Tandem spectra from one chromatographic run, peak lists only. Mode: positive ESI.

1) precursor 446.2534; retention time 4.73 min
(73.027, 9), (86.095, 5), (93.073, 28), (97.065, 11), (107.084, 6), (119.083, 6), (137.060, 6), (173.098, 14), (181.080, 29), (293.151, 46), (342.030, 20), (353.173, 60), (393.198, 16), (393.215, 48), (411.223, 54), (429.237, 100)

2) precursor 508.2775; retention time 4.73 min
(46.068, 27), (69.032, 12), (119.073, 12), (123.082, 8), (197.132, 10), (201.119, 8), (229.125, 8), (235.153, 11), (249.126, 11), (259.124, 23), (291.146, 14), (377.185, 23), (448.242, 15), (455.268, 12), (472.232, 16), (473.326, 20), (491.269, 20), (508.272, 100)

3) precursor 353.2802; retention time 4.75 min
(46.065, 9), (262.996, 100), (308.237, 48)

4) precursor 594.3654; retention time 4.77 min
(164.114, 34), (165.091, 34), (179.095, 27), (209.140, 19), (225.099, 100), (267.158, 44), (355.076, 25), (367.147, 38), (373.112, 13), (562.196, 47), (576.348, 32)

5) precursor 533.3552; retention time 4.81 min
(72.085, 6), (86.100, 37), (185.127, 27), (185.163, 100), (236.090, 21), (471.281, 58), (533.357, 46)

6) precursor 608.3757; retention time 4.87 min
(110.072, 18), (209.135, 8), (239.107, 14), (276.139, 5), (320.184, 13), (338.179, 4), (354.248, 3), (354.259, 8), (393.141, 3), (439.233, 12), (491.284, 3), (507.345, 3), (580.362, 10), (590.258, 10), (590.337, 20), (591.276, 14), (608.371, 100)

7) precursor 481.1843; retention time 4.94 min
(202.220, 26), (312.093, 32), (312.104, 95), (344.123, 100), (405.262, 72)

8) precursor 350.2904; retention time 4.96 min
(45.038, 4), (46.072, 2), (67.055, 1), (69.071, 2), (72.079, 2), (106.075, 4), (118.086, 1), (132.104, 23), (171.113, 1), (210.131, 5), (258.245, 34), (350.289, 100)

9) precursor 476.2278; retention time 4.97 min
(130.042, 4), (133.062, 4), (137.060, 16), (151.040, 4), (161.058, 6), (179.073, 41), (215.073, 49), (307.098, 100), (321.104, 24), (339.112, 31), (441.181, 64)

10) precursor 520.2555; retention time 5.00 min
(46.068, 50), (73.048, 23), (105.071, 32), (133.066, 10), (133.098, 52), (161.058, 86), (163.082, 34), (171.123, 12), (175.113, 24), (193.087, 100), (274.053, 30), (291.103, 46), (291.117, 23), (323.114, 32), (467.259, 29), (485.245, 50), (485.341, 50), (503.354, 20)

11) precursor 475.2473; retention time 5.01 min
(105.073, 14), (142.080, 21), (151.049, 17), (157.100, 26), (159.116, 20), (168.090, 36), (183.116, 28), (185.060, 14), (185.135, 19), (199.105, 34), (211.113, 30), (214.094, 20), (215.169, 15), (229.122, 100), (325.156, 25), (355.122, 20), (429.160, 36), (457.329, 11)

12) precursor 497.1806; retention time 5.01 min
(81.072, 5), (105.070, 6), (131.056, 3), (133.066, 14), (161.059, 37), (163.077, 21), (193.087, 100), (247.136, 5), (275.087, 19), (415.183, 8), (497.187, 65)

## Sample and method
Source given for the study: unidentified soil organisms
Acquired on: TripleTOF 5600
Sample: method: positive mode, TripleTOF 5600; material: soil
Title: Nitrogen deposition soil samples
Tags: untargeted soil metabolomics
